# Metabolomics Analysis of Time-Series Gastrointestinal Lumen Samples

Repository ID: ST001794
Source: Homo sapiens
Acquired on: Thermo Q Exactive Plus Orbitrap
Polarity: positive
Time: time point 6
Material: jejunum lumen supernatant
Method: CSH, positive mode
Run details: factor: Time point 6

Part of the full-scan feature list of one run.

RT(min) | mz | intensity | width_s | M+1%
0.45 | 341.1584 | 1.8e5 | 3 | -
0.45 | 393.1896 | 1.8e5 | 2 | -
0.45 | 647.1606 | 1.7e5 | 2 | -
0.45 | 329.1586 | 1.7e5 | 4 | -
0.45 | 286.2023 | 1.7e5 | 2 | -
0.45 | 303.1348 | 1.6e5 | 2 | -
0.45 | 287.1114 | 1.6e5 | 2 | -
0.45 | 253.1919 | 1.5e5 | 2 | -
0.45 | 145.0765 | 1.4e5 | 2 | -
0.45 | 279.1713 | 1.4e5 | 2 | -
0.45 | 271.1166 | 1.4e5 | 2 | -
0.45 | 480.1234 | 1.4e5 | 2 | -
0.45 | 245.1869 | 1.4e5 | 3 | -
0.45 | 144.1752 | 1.3e5 | 3 | -
0.45 | 299.1478 | 1.3e5 | 2 | -
0.45 | 228.1603 | 1.3e5 | 3 | -
0.45 | 267.1214 | 1.3e5 | 1 | -
0.45 | 182.1546 | 1.3e5 | 2 | -
0.45 | 297.1320 | 1.3e5 | 2 | -
0.45 | 392.2289 | 1.2e5 | 3 | -
0.45 | 371.1804 | 1.2e5 | 3 | -
0.45 | 272.2342 | 1.2e5 | 2 | -
0.45 | 168.1388 | 1.2e5 | 3 | -
0.45 | 387.2020 | 1.1e5 | 2 | -
0.45 | 156.1025 | 1.0e5 | 2 | -
0.45 | 285.1323 | 9.8e4 | 2 | -
0.45 | 153.1278 | 9.7e4 | 2 | -
0.45 | 258.2076 | 9.6e4 | 2 | -
0.45 | 146.1545 | 9.5e4 | 2 | -
0.45 | 563.3578 | 9.0e4 | 3 | -
0.45 | 326.1243 | 8.9e4 | 2 | -
0.45 | 371.2075 | 8.8e4 | 2 | -
0.45 | 255.1710 | 8.4e4 | 2 | -
0.45 | 239.1764 | 8.4e4 | 2 | -
0.46 | 235.1812 | 5.4e5 | 3 | -
0.46 | 207.1389 | 2.5e5 | 3 | -
0.46 | 238.2023 | 2.4e5 | 2 | -
0.46 | 210.1710 | 2.1e5 | 2 | -
0.46 | 122.0969 | 2.0e5 | 3 | -
0.46 | 214.1806 | 1.7e5 | 2 | -
